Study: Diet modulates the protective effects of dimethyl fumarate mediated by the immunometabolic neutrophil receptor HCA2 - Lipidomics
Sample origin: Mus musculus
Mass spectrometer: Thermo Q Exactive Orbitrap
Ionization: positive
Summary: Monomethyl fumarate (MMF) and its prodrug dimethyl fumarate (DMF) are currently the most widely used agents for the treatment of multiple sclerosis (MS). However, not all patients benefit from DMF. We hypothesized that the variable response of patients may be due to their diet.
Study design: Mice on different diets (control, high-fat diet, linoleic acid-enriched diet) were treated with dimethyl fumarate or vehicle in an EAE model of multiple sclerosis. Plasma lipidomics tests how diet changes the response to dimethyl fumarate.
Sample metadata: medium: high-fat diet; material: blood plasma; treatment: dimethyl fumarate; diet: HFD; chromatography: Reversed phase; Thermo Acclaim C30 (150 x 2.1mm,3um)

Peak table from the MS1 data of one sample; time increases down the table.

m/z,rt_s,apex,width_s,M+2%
309.276,204,1.7e6,63,-
1031.696,204,1.5e6,11,-
906.033,204,1.2e6,11,-
862.510,204,1.2e6,20,-
994.631,204,9.0e5,14,-
937.565,204,7.1e5,11,-
956.557,204,6.3e5,17,-
570.350,207,6.4e6,14,-
826.496,207,4.6e6,14,-
795.969,207,3.3e6,20,-
804.483,207,3.2e6,22,-
835.545,207,2.6e6,20,-
782.470,207,2.5e6,17,-
862.008,207,2.4e6,17,-
773.956,207,2.2e6,17,-
906.078,207,1.6e6,20,-
928.091,207,1.5e6,17,-
751.943,207,1.3e6,29,-
592.391,207,1.0e6,20,-
787.458,207,7.5e5,11,-
1370.800,207,6.1e5,17,-
934.588,207,6.0e5,14,-
1000.583,207,5.4e5,11,-
577.717,207,5.4e5,11,-
654.089,207,4.4e5,14,-
542.319,207,4.2e5,30,-
480.342,210,6.2e6,11,-
862.052,210,2.8e6,19,-
884.065,210,2.5e6,22,-
813.532,210,2.3e6,20,-
791.520,210,1.8e6,17,-
679.413,210,1.7e6,11,-
374.300,210,1.6e6,11,-
352.318,210,1.5e6,11,-
784.573,210,9.1e5,17,-
511.276,210,8.6e5,11,-
760.958,210,7.7e5,14,-
586.388,213,6.4e6,17,-
598.383,213,1.8e6,14,-
769.506,213,1.4e6,17,-
1282.749,213,1.0e6,19,-
595.722,213,9.9e5,19,-
610.397,213,9.2e5,17,-
625.072,213,8.9e5,19,-
1326.777,213,6.7e5,17,-
890.563,213,5.2e5,17,-
818.026,215,3.7e6,17,-
796.013,215,3.5e6,19,-
840.039,215,3.2e6,22,-
571.713,215,2.9e6,17,-
445.266,215,1.4e6,14,-
747.494,215,6.8e5,19,-
868.550,215,4.3e5,17,-
600.322,215,4.0e5,17,-
873.545,215,4.0e5,17,-
1111.503,215,3.7e5,14,-
847.039,215,3.3e5,14,-
725.981,215,3.2e5,14,-
532.334,218,9.9e6,14,5
760.501,218,9.7e6,14,-
473.261,218,3.3e6,11,-
774.001,218,3.0e6,17,-
492.342,218,1.5e6,14,-
557.038,218,1.3e6,14,-
1238.724,218,9.9e5,19,-
1194.698,218,9.6e5,25,-
548.309,218,8.7e5,14,-
765.488,218,3.4e5,14,-
1089.624,218,3.3e5,17,-
831.529,218,2.6e5,11,-
738.488,221,5.8e6,17,-
716.476,221,2.7e6,14,-
676.231,221,2.1e6,19,-
751.988,221,1.7e6,14,-
1150.673,221,1.2e6,14,-
614.178,221,1.1e6,19,-
1106.647,221,8.5e5,14,-
729.976,221,8.5e5,14,-
657.200,221,5.1e5,16,-
632.168,221,4.7e5,25,-
1282.835,221,3.5e5,11,-
1018.595,221,3.2e5,19,-
1326.862,221,2.7e5,17,-
536.368,224,5.3e6,13,-
530.355,224,2.9e6,14,-
369.382,224,1.5e6,11,-
694.463,224,1.5e6,16,-
556.394,224,1.0e6,11,-
558.350,224,9.6e5,13,-
471.282,224,9.3e5,11,-
601.331,224,7.7e5,14,-
1062.621,224,4.7e5,28,-
482.403,224,4.1e5,17,-
944.597,224,3.9e5,16,-
707.962,224,3.0e5,14,-
554.173,227,5.2e6,8,-
371.099,227,4.4e6,8,-
355.068,227,2.2e6,8,-
672.449,227,8.5e5,13,-
885.228,227,4.2e5,10,-
855.876,227,4.1e5,16,-
886.571,227,3.5e5,13,-
885.897,227,3.4e5,13,-
1139.536,229,6.1e6,18,25
428.371,229,3.8e6,12,-
574.384,229,1.2e6,16,-
826.861,229,8.5e5,10,-
900.571,229,6.3e5,11,-
899.902,229,3.7e5,19,-
650.437,232,2.9e6,12,-
1161.519,232,2.2e6,10,-
1041.681,232,1.9e6,9,-
913.334,232,7.1e5,9,-
534.388,232,6.5e5,9,-
600.400,234,3.6e6,10,-
615.341,234,9.7e5,9,-
1138.703,236,4.7e6,20,-
1365.389,237,5.0e6,13,-
808.030,237,4.4e6,20,-
1627.069,237,3.7e6,9,-
1103.704,237,3.3e6,18,-
1019.700,237,2.3e6,20,-
1045.710,237,1.6e6,11,-
524.233,237,1.6e6,11,-
1138.198,237,1.3e6,16,-
1373.876,237,1.3e6,13,-
1044.703,237,1.2e6,11,-
1098.691,237,1.1e6,17,-
1112.703,237,8.2e5,17,-
869.371,237,7.5e5,22,-
267.425,237,3.4e5,15,-
2117.440,239,1.0e7,9,-
1596.082,239,7.3e6,11,-
1085.686,239,6.1e6,12,40
1058.719,239,3.8e6,11,-
1328.885,239,2.4e6,9,-
1075.691,239,2.2e6,11,-
261.929,239,2.1e6,9,-
524.049,239,1.5e6,9,-
1066.703,239,1.5e6,15,-
262.180,239,1.2e6,9,-
1000.673,239,1.1e6,9,-
447.285,239,9.0e5,13,-
338.341,239,5.4e5,66,-
524.402,242,9.1e6,11,-
341.303,242,2.0e6,20,-
1074.688,242,1.8e6,11,-
1360.872,242,1.7e6,15,-
842.025,242,1.7e6,15,-
1112.198,242,1.2e6,12,-
1361.374,242,1.2e6,15,-
849.563,242,1.2e6,15,-
1310.870,242,8.7e5,11,-
675.449,242,7.6e5,17,-
1137.699,245,8.3e6,23,-
1095.727,245,5.5e6,10,-
1005.682,245,3.8e6,12,-
808.532,245,3.3e6,20,-
1027.665,245,3.0e6,13,-
1661.062,245,2.8e6,12,73
1139.706,245,1.9e6,20,-
871.572,245,1.9e6,13,-
1344.904,245,1.6e6,11,-
1083.726,245,9.3e5,7,-
1105.209,245,8.5e5,17,-
562.325,247,7.7e6,26,-
828.051,247,9.8e5,6,-
1050.653,247,7.4e5,6,-
891.353,247,7.0e5,11,-
452.393,247,5.8e5,6,-
783.522,247,4.9e5,8,-
572.367,249,5.9e6,11,-
614.339,249,5.5e6,8,-
513.294,249,1.0e6,6,-
682.327,249,9.1e5,8,-
526.287,249,8.3e5,8,-
465.234,249,8.3e5,8,-
504.303,249,7.8e5,8,-
913.335,249,7.8e5,8,-
576.401,251,1.7e6,6,-
518.321,251,1.2e6,9,-
544.337,251,7.8e5,12,-
529.397,251,2.4e5,10,-
542.321,251,2.1e5,14,-
408.308,253,7.8e5,8,-
362.302,253,3.1e5,6,-
406.292,253,2.8e5,6,-
406.329,253,2.7e5,42,-
700.145,253,1.8e5,10,-
424.282,254,3.1e5,8,-
266.172,254,2.0e5,8,-
628.194,256,3.8e6,9,42
366.219,256,4.8e5,7,24
371.101,256,3.8e5,7,-
974.663,256,3.2e5,15,-
355.069,256,2.6e5,7,-
1130.617,256,2.2e5,7,-
585.270,257,1.6e6,8,-
508.377,257,1.4e6,10,-
299.138,257,3.8e5,8,-
607.253,257,3.7e5,8,-
629.233,257,2.8e5,8,-
651.216,257,2.8e5,8,-
952.649,257,2.7e5,15,-
530.357,257,2.0e5,10,-
480.381,257,1.9e5,11,-
898.591,257,1.8e5,6,-
375.227,259,1.8e5,7,-
930.637,260,2.6e5,15,-
996.170,260,2.1e5,12,-
469.313,262,1.9e5,12,-
951.645,262,1.9e5,12,-
560.368,263,6.1e6,12,6
532.374,263,1.5e6,10,11
501.295,263,1.2e6,10,-
466.329,263,6.1e5,9,-
520.376,263,6.1e5,10,-
473.300,263,5.0e5,10,-
576.342,263,3.7e5,9,-
521.421,263,2.9e5,10,-
707.507,263,2.7e5,15,-
602.418,263,2.3e5,13,-
561.411,263,1.8e5,10,-
929.628,263,1.8e5,13,-
710.198,265,2.4e6,9,40
511.295,265,9.6e5,9,-
489.313,265,9.4e5,9,-
793.628,265,5.3e5,7,-
536.408,265,4.2e5,12,-
431.384,265,3.6e5,9,-
469.389,265,3.4e5,12,-
564.402,265,3.0e5,12,-
362.302,265,3.0e5,9,-
896.615,265,2.9e5,7,-
510.294,265,2.8e5,9,-
491.371,265,2.5e5,12,-
715.154,267,2.7e5,9,37
832.637,269,2.3e5,9,-
792.203,269,2.1e5,15,-
678.472,271,9.9e5,12,14
788.611,271,3.0e5,9,-
584.429,271,2.8e5,10,-
628.435,271,2.7e5,10,-
562.424,274,4.8e5,13,-
503.329,274,3.4e5,11,-
744.585,274,3.1e5,10,-
456.406,274,3.0e5,11,-
547.294,274,1.8e5,14,-
700.559,275,3.3e5,8,-
672.462,275,2.5e5,11,-
328.321,275,2.5e5,8,-
656.532,279,3.0e5,8,-
546.354,282,3.4e6,9,5
617.476,282,8.0e5,11,-
487.280,282,7.3e5,11,-
615.460,282,7.0e5,8,-
577.484,282,6.0e5,18,-
955.591,282,5.8e5,8,-
950.638,282,5.2e5,9,-
727.502,282,4.5e5,7,-
720.458,282,4.3e5,8,-
639.458,282,4.2e5,9,-
705.520,282,3.5e5,10,-
495.343,282,3.1e5,9,-
637.442,282,3.1e5,8,-
698.477,282,3.0e5,10,-
517.325,282,2.4e5,14,-
612.504,282,2.4e5,8,-
455.335,282,2.2e5,8,-
517.387,282,2.2e5,9,-
518.322,283,6.8e5,11,-
542.322,283,2.6e5,9,-
459.248,283,1.9e5,11,-
790.560,285,4.8e5,14,-
453.319,285,3.8e5,11,-
838.561,285,1.9e5,13,-
812.543,287,3.3e5,13,-
541.326,287,2.6e5,11,-
626.415,287,2.4e5,7,-
568.478,287,2.1e5,8,-
574.384,288,9.4e6,8,6
578.418,288,4.2e6,11,7
600.400,288,1.8e6,8,-
515.311,288,1.4e6,10,-
619.613,288,7.0e5,8,-
590.358,288,4.7e5,8,-
642.372,288,3.9e5,10,-
332.292,288,2.8e5,8,-
641.463,288,2.5e5,13,-
810.527,288,2.3e5,8,-
836.538,288,2.2e5,24,-
310.310,290,1.4e6,8,-
702.214,290,7.2e5,8,42
379.281,290,6.1e5,8,-
534.392,290,4.3e5,9,-
619.481,290,3.2e5,11,-
788.546,290,2.7e5,21,-
524.451,290,2.6e5,8,-
725.520,290,2.2e5,14,-
413.266,291,5.8e5,9,-
645.497,294,2.2e5,12,-
393.297,297,2.1e6,8,-
412.321,297,2.2e5,8,-
836.130,297,2.0e5,42,-
336.326,299,4.2e5,8,-
401.341,299,2.2e5,9,-
1023.654,299,2.2e5,56,-
827.326,299,1.8e5,39,-
604.434,300,1.7e6,10,7
473.318,300,1.3e6,8,-
1006.663,300,8.6e5,8,-
1011.616,300,7.3e5,8,-
368.425,300,5.5e5,10,-
919.583,300,2.4e5,30,-
1027.592,300,2.2e5,10,-
809.714,300,2.1e5,17,-
893.572,300,2.1e5,40,-
801.109,300,2.0e5,23,-
818.519,300,2.0e5,47,-
518.376,300,2.0e5,7,-
1034.659,300,2.0e5,21,-
862.548,300,1.9e5,44,-
626.416,300,1.9e5,12,-
818.318,300,1.8e5,25,-
999.577,302,1.3e6,7,26
511.283,302,1.1e6,10,-
552.310,302,7.8e5,10,-
579.270,302,7.7e5,10,-
647.258,302,7.0e5,10,-
369.351,302,5.8e5,9,-
1067.565,302,5.1e5,7,-
495.300,302,4.9e5,8,-
784.216,302,4.6e5,7,50
715.246,302,2.8e5,9,-
1135.552,302,2.6e5,7,-
878.268,302,2.3e5,9,-
511.376,302,2.2e5,13,-
814.561,302,1.9e5,24,-
915.579,302,1.8e5,25,-
866.220,303,4.2e5,7,56
617.476,303,2.8e5,13,-
930.589,303,2.0e5,26,-
827.124,303,1.9e5,19,-
844.935,303,1.8e5,41,-
783.098,303,1.8e5,25,-
489.313,305,2.9e5,7,-
792.104,305,1.9e5,33,-
849.547,305,1.8e5,56,-
930.338,312,2.1e5,19,-
908.324,312,2.0e5,24,-
1057.428,312,2.0e5,29,-
937.582,312,1.9e5,8,-
919.332,312,1.8e5,26,-
968.370,312,1.7e5,15,-
934.641,313,5.5e6,10,21
955.569,313,5.0e6,10,26
939.595,313,5.0e6,10,23
947.363,313,3.8e5,57,-
1012.649,313,2.7e5,30,-
875.558,313,2.5e5,37,-
897.567,313,2.5e5,35,-
426.336,313,2.5e5,8,-
1034.913,313,2.3e5,46,-
1068.687,313,2.0e5,27,-
902.584,315,2.3e5,83,-
897.317,315,1.8e5,21,-
969.376,316,4.6e5,45,-
958.369,316,4.4e5,39,-
1001.894,316,3.8e5,32,-
968.623,316,3.4e5,58,-
979.628,316,3.4e5,41,-
536.407,316,3.1e5,13,-
899.087,316,2.7e5,36,-
924.596,316,2.6e5,59,-
853.540,316,2.5e5,39,-
1057.177,316,2.4e5,25,-
1046.171,316,2.3e5,48,-
904.693,316,2.2e5,7,-
1094.701,316,2.2e5,30,-
871.551,316,2.2e5,37,-
908.575,316,2.1e5,34,-
864.547,316,1.9e5,20,-
1138.728,316,1.9e5,41,-
920.593,316,1.8e5,58,-
891.576,316,1.8e5,51,-
592.434,318,4.4e5,11,-
979.881,318,4.4e5,34,-
1002.144,318,4.3e5,31,-
1024.157,318,3.4e5,42,-
1012.900,318,3.2e5,32,-
1035.164,318,3.1e5,29,-
1023.907,318,3.0e5,27,-
946.610,318,2.9e5,59,-
990.636,318,2.8e5,32,-
1057.934,318,2.1e5,25,-
557.457,318,1.8e5,39,-
566.418,320,1.1e6,11,-
564.439,320,1.0e6,13,-
990.887,320,4.4e5,39,-
1013.151,320,4.0e5,30,-
